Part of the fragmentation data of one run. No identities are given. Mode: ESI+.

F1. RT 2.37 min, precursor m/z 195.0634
strong (>30%): 177.0549 168.0281 135.0481
medium (5-30%): 195.0667 177.1070 159.0253 145.0233 142.9795 120.0811 101.0602

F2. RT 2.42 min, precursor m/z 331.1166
strong (>30%): 329.1855 313.1101 149.0603
medium (5-30%): 329.1442 329.1002 293.0864 283.0969 197.0563 182.0780 93.0593

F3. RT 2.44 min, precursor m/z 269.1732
strong (>30%): 252.1622 251.1602 240.0538 225.0585 215.0700 197.0595 175.1515 170.0670 165.1309 86.0973

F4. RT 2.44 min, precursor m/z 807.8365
strong (>30%): 807.8365
medium (5-30%): 804.2826 619.9549 498.1710 223.1184 221.1240 205.0958 184.0703 168.0725 116.0715

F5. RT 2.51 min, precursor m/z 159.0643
strong (>30%): 159.0662
medium (5-30%): 139.9647 135.9445 117.0564 114.9694 114.0951 99.0425

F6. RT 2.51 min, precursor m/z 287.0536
strong (>30%): 287.0533
medium (5-30%): 285.1719 279.0432 251.1281 243.1604 241.0520 239.1800 223.0760 185.0595 157.0657

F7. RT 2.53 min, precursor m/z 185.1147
strong (>30%): 185.1125
medium (5-30%): 178.9798 172.0545 167.0249 162.0547 161.9735 128.9472 125.9786 117.9766 85.0666

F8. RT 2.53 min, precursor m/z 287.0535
strong (>30%): 287.0493 285.1804
medium (5-30%): 285.2206 279.1458 190.0586 168.1038 159.0939 144.0767 116.9860 111.1142

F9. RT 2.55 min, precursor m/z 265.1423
strong (>30%): 265.1392 201.1247
medium (5-30%): 247.1421 187.1120 175.0737 157.1002 131.0835 119.0850 105.0712 101.0585

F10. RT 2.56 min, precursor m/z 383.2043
strong (>30%): 383.2095 381.2029 365.1951 347.1845
medium (5-30%): 367.1979 366.2090 329.1743 301.1811 283.1708 171.1146

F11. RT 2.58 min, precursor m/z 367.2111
strong (>30%): 350.1337 331.1889 313.1809 307.1294
medium (5-30%): 365.1938 349.2036 295.1687 267.1700 207.1230 191.0786

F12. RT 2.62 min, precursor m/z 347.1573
strong (>30%): 347.1560
medium (5-30%): 345.2312 321.0458 311.0944 283.0918 275.1354 256.0422 204.0637 152.0636 133.0635

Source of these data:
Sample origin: Mus musculus
Instrument: maXis
Preparation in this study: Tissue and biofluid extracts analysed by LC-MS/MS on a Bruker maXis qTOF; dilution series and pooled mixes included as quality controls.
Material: feces
Treatment: poly I:C, no Streptococcus
Study: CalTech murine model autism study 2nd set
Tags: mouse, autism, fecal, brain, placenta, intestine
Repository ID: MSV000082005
